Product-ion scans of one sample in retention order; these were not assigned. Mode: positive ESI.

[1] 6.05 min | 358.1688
[56.9654,7]
[263.1317,6]
[317.1414,33]
[326.1473,23]
[335.1523,100]
[337.6547,15]
[353.1627,19]
[358.1686,24]

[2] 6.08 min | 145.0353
[62.9297,6]
[78.9976,6]
[97.0079,13]
[121.9663,15]
[122.0193,100]
[145.0352,24]

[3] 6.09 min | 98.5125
[56.9655,100]

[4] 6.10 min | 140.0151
[56.9655,40]
[57.9354,11]
[74.0970,100]
[114.0893,6]
[116.9722,18]

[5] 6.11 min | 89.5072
[61.0291,17]
[72.0450,7]
[72.0814,100]

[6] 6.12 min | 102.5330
[56.9655,100]
[70.0132,11]
[79.0184,37]
[88.0235,20]

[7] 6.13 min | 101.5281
[56.9655,100]
[70.0131,16]
[79.0183,49]
[88.0235,16]

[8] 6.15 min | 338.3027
[314.8781,1]
[314.9116,1]
[320.0024,1]
[338.3024,100]

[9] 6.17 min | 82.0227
[56.9654,100]
[65.9099,5]
[67.5105,10]
[70.8361,23]

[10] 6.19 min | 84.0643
[56.0502,100]
[67.0550,5]

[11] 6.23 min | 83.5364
[56.0503,100]
[69.4367,17]

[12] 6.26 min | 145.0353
[62.9297,8]
[78.9975,6]
[97.0079,12]
[121.9662,21]
[122.0193,100]
[145.0351,24]

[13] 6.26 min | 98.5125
[56.9655,100]

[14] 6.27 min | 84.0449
[56.0502,21]
[84.0449,100]

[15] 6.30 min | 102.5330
[56.9655,100]
[70.0132,9]
[79.0183,45]
[88.0236,18]

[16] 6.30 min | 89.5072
[61.0290,22]
[70.0658,6]
[72.0449,5]
[72.0814,100]

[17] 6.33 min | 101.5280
[56.9655,100]
[59.0611,5]
[70.0131,15]
[79.0184,48]
[88.0236,17]

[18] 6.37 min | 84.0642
[56.0502,100]
[70.9972,13]

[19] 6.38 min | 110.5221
[56.9655,12]
[60.0450,6]
[72.9377,7]
[77.9992,13]
[87.0045,100]
[88.0046,20]
[88.0235,15]
[96.0097,12]
[97.0098,12]
[99.0141,6]

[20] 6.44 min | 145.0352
[60.9872,4]
[62.9297,11]
[78.9975,6]
[97.0079,13]
[104.0088,4]
[121.9662,26]
[122.0193,100]
[145.0352,22]

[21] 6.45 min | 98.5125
[56.9655,100]

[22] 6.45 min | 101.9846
[56.9655,100]
[70.0131,14]
[79.0184,54]
[88.0236,23]

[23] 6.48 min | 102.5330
[56.9655,100]
[70.0131,13]
[79.0184,45]
[88.0236,22]

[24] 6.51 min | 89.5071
[61.0291,13]
[70.0658,4]
[72.0448,16]
[72.0814,100]

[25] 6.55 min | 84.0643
[56.0502,100]

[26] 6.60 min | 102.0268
[56.9655,100]
[70.0131,14]
[79.0183,46]
[88.0235,21]

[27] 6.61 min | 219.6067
[56.9655,100]
[57.0706,64]
[135.0382,7]
[164.0771,22]
[175.1111,12]
[176.0781,35]
[185.0830,39]
[194.0890,24]
[199.0931,16]
[208.0984,28]

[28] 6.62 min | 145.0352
[60.9871,4]
[62.9297,15]
[78.9975,6]
[97.0079,12]
[103.9559,4]
[121.9662,32]
[122.0192,100]
[145.0350,25]

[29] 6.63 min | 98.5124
[56.9655,100]
[57.0454,5]

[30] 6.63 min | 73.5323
[54.6894,9]
[56.0503,100]
[57.0342,41]
[57.0707,9]
[71.1853,18]

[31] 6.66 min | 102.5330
[56.9655,100]
[70.0130,12]
[79.0184,32]
[88.0235,19]

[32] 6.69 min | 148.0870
[124.0148,17]
[125.0186,4]
[144.9037,5]
[148.0865,100]

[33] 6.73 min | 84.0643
[56.0502,100]
[57.0704,4]

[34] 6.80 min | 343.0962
[56.9655,63]
[131.0378,21]
[149.0484,38]
[197.0119,27]
[253.0743,85]
[271.0847,29]
[279.0532,55]
[297.0637,100]
[302.0697,30]
[320.0800,26]

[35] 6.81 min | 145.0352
[62.9297,19]
[78.9975,7]
[97.0078,10]
[103.9557,5]
[104.0089,5]
[121.9662,47]
[122.0193,100]
[145.0350,29]

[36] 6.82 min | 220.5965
[56.9655,60]
[57.0705,100]
[90.9770,42]
[130.0100,9]
[131.0378,8]
[149.0481,14]
[174.9852,7]
[179.0012,10]
[197.0119,28]
[215.0222,8]

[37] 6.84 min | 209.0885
[56.9655,9]
[84.9601,100]
[85.9637,16]
[102.9705,14]
[125.9861,16]
[126.9896,7]
[143.9966,18]
[144.9999,8]

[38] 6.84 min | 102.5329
[56.9655,100]
[70.0131,13]
[79.0183,50]
[88.0237,18]

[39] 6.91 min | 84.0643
[56.0502,100]

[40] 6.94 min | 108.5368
[67.0549,22]
[68.0501,5]
[80.0499,8]
[86.0067,100]

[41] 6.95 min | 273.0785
[57.0705,3]
[84.9599,13]
[198.0620,18]
[212.0602,7]
[217.9308,16]
[235.0675,4]
[244.0762,4]
[250.0752,4]
[259.0803,23]
[273.0771,100]

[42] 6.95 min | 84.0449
[56.0502,23]
[84.0448,100]

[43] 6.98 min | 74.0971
[56.0502,15]
[57.0342,6]
[57.0705,1]
[71.7723,1]
[74.0969,100]

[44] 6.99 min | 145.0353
[60.9870,5]
[62.9297,32]
[78.9975,6]
[97.0079,13]
[103.9558,9]
[121.9662,71]
[122.0193,100]
[145.0352,30]

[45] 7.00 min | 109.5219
[77.9992,13]
[87.0044,100]
[96.0097,12]
[98.0138,5]

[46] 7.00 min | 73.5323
[56.0502,100]
[57.0342,46]
[57.1051,9]
[70.9303,46]

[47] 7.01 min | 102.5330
[56.9655,100]
[70.0133,10]
[79.0184,36]
[88.0236,17]

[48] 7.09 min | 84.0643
[56.0502,100]

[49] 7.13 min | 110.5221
[56.9655,7]
[69.0453,5]
[72.9377,7]
[77.9992,12]
[87.0044,100]
[88.0046,19]
[88.0235,10]
[96.0096,10]
[97.0098,11]
[99.0136,6]

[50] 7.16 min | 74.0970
[56.0501,15]
[57.0342,7]
[67.9626,1]
[74.0969,100]

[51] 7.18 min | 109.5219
[69.0454,4]
[77.9992,15]
[87.0044,100]
[96.0096,13]

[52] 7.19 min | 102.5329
[56.9655,100]
[79.0184,47]
[88.0235,23]

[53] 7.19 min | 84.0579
[56.0501,71]
[84.0559,100]

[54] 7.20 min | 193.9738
[58.0658,25]
[107.0493,18]
[135.0440,100]

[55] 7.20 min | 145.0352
[62.9297,42]
[84.9601,8]
[97.0078,13]
[103.9557,13]
[121.9662,100]
[122.0193,78]
[145.0349,19]

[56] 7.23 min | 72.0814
[55.0186,3]
[55.0550,39]
[57.0580,12]
[72.0813,100]

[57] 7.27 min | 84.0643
[56.0502,100]

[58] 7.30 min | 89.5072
[61.0290,22]
[72.0450,9]
[72.0813,100]

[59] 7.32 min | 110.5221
[56.9654,7]
[69.0452,5]
[72.9375,6]
[77.9991,12]
[87.0044,100]
[88.0045,29]
[88.0233,7]
[96.0096,11]
[97.0098,13]
[99.0134,8]

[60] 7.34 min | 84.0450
[56.0502,20]
[84.0448,100]

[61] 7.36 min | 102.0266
[56.9655,100]
[70.0132,14]
[79.0183,50]
[88.0235,25]

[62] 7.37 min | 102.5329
[56.9655,100]
[70.0131,14]
[79.0183,36]
[88.0235,19]

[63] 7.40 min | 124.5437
[83.0608,100]
[84.0450,14]
[84.0560,25]
[107.0605,29]

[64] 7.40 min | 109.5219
[72.9376,4]
[77.9992,15]
[86.0067,5]
[87.0044,100]
[96.0097,14]
[98.0139,6]

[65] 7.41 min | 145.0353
[62.9297,41]
[103.9557,14]
[121.9662,100]
[122.0193,42]
[145.0351,13]

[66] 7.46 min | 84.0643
[56.0502,100]
[82.0261,5]

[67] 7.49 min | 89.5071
[61.0290,22]
[72.0449,11]
[72.0814,100]
[86.0038,5]

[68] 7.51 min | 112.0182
[56.9655,16]
[77.0134,15]
[88.0047,7]
[89.0023,100]
[98.0073,53]
[100.0119,4]
[112.0182,22]

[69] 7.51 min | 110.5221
[56.9655,5]
[69.0452,7]
[72.9376,6]
[77.9992,13]
[87.0044,100]
[88.0046,32]
[88.0236,5]
[96.0096,11]
[97.0099,19]
[99.0141,6]

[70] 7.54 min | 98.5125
[56.0501,5]
[56.9655,100]
[57.0454,19]
[70.0657,17]

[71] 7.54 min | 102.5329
[56.9655,100]
[70.0131,7]
[79.0183,42]
[88.0234,21]

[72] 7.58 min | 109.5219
[69.0452,4]
[72.9376,5]
[77.9992,13]
[87.0044,100]
[96.0096,12]
[98.0139,5]

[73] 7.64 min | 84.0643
[56.0502,100]
[67.0297,6]

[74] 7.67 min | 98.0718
[56.9655,52]
[57.0454,5]
[70.0656,4]
[98.0716,100]

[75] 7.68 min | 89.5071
[55.9214,6]
[61.0291,21]
[72.0813,100]

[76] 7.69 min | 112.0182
[56.9655,5]
[68.0081,4]
[70.0657,4]
[77.0134,17]
[84.0812,4]
[89.0023,100]
[95.0244,5]
[98.0076,55]
[101.0109,5]
[112.0181,22]

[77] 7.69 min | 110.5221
[56.9655,4]
[69.0454,8]
[72.9377,6]
[77.9993,15]
[87.0045,100]
[88.0046,51]
[90.9481,5]
[96.0096,14]
[97.0098,28]
[99.0140,6]

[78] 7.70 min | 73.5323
[56.0502,100]
[56.0583,21]
[57.0342,29]
[70.8747,55]

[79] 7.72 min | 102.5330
[56.9655,100]
[70.0132,7]
[79.0185,42]
[88.0235,19]

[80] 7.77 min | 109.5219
[69.0454,5]
[72.9375,4]
[77.9992,12]
[86.0069,4]
[87.0044,100]
[96.0096,10]
[98.0139,8]

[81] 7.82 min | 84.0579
[56.0502,63]
[84.0559,100]

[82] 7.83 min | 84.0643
[56.0502,100]

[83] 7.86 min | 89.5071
[61.0292,11]
[70.0657,8]
[72.0449,23]
[72.0814,100]

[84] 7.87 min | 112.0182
[88.0047,8]
[89.0023,100]
[98.0075,57]
[100.0116,9]
[112.0181,24]

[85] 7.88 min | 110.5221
[69.0453,11]
[72.9375,6]
[77.9993,14]
[87.0044,100]
[88.0046,68]
[96.0096,12]
[97.0098,36]
[99.0135,8]

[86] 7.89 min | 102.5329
[56.9655,100]
[70.0132,13]
[79.0183,39]
[88.0235,21]

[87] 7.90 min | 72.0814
[55.0185,6]
[55.0550,46]
[56.0501,2]
[57.0580,9]
[72.0813,100]

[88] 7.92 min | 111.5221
[54.0692,6]
[56.0846,6]
[70.0656,12]
[88.0047,100]
[89.0022,62]
[97.0097,60]
[98.0078,48]

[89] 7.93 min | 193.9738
[58.0658,25]
[107.0493,22]
[135.0440,100]
[176.0702,4]

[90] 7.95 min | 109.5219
[69.0453,8]
[72.9376,4]
[77.9992,11]
[87.0044,100]
[96.0096,12]
[98.0139,10]

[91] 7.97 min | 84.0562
[56.0502,68]
[84.0559,100]

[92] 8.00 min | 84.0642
[56.0502,100]
[70.0542,32]

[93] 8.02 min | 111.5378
[56.9654,5]
[70.0656,6]
[87.1141,5]
[88.0045,100]
[89.0023,58]
[97.0098,53]
[98.0079,39]

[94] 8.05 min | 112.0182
[84.0811,4]
[88.0046,9]
[89.0023,100]
[98.0075,72]
[101.0114,4]
[107.0127,4]
[112.0179,30]

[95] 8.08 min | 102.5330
[56.9655,100]
[79.0184,34]
[88.0236,15]

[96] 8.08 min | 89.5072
[61.0291,29]
[72.0448,12]
[72.0813,100]
[72.9783,7]

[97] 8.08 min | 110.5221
[69.0452,10]
[70.0657,4]
[72.9375,6]
[77.9993,10]
[78.9994,4]
[87.0044,73]
[88.0046,100]
[96.0097,10]
[97.0098,51]
[99.0140,6]

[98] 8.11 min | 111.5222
[56.9656,5]
[88.0046,100]
[89.0023,41]
[97.0097,51]
[98.0076,34]
[100.0114,5]

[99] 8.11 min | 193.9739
[58.0658,24]
[107.0493,19]
[135.0440,100]

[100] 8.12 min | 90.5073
[61.0716,5]
[69.9418,6]
[72.0813,100]

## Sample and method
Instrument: Q Exactive Plus
Study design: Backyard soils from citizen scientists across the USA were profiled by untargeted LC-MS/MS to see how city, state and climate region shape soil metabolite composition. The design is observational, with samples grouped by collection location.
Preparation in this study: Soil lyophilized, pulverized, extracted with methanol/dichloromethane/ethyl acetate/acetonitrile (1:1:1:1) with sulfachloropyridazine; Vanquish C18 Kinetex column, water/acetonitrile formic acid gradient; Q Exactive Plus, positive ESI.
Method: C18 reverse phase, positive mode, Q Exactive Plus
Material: backyard soil
State: OK
Extract: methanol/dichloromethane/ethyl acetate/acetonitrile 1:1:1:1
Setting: city: McLoud
Title: Universtiy of Oklahoma USA soils 2019
Keywords: soil, citizen science
Repository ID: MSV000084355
